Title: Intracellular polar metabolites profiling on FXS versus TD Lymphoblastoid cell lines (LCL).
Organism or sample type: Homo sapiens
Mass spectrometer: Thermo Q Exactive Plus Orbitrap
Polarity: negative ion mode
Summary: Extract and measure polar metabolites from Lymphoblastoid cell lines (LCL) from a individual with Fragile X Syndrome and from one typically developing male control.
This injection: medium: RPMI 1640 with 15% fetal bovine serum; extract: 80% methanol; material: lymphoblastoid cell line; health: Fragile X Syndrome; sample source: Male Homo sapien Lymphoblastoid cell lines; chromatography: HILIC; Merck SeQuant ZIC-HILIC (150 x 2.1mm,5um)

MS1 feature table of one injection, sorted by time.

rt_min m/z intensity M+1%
3.48 132.867 3.7e5 -
3.48 143.915 1.4e5 -
3.48 99.924 6.5e4 -
3.48 182.963 4.6e4 -
3.51 80.964 3.0e5 -
3.51 138.066 1.8e5 -
3.51 204.041 1.6e5 -
3.51 99.007 6.7e4 -
3.51 227.104 6.0e4 -
3.51 109.003 5.3e4 -
3.51 144.019 4.8e4 -
3.51 188.939 4.5e4 -
3.51 122.071 4.4e4 -
3.51 137.096 4.0e4 -
3.53 117.054 1.6e5 -
3.53 156.110 4.1e4 -
3.56 101.034 3.8e4 -
3.58 233.012 5.1e4 -
3.60 221.800 6.0e4 -
3.63 76.987 1.3e5 -
3.63 169.017 7.2e4 -
3.65 150.066 4.1e5 6
3.65 123.055 4.0e5 -
3.65 99.019 3.9e5 -
3.65 93.008 2.9e5 -
3.65 94.003 1.8e5 -
3.65 76.003 1.8e5 -
3.65 108.055 1.6e5 -
3.65 119.024 1.5e5 -
3.65 164.046 1.5e5 -
3.65 135.030 1.4e5 -
3.65 160.062 1.2e5 -
3.65 158.046 1.1e5 -
3.65 120.019 1.1e5 -
3.65 146.054 9.6e4 -
3.65 162.078 9.5e4 -
3.65 174.078 9.3e4 -
3.65 158.071 8.6e4 -
3.65 147.030 8.6e4 -
3.65 97.003 8.4e4 -
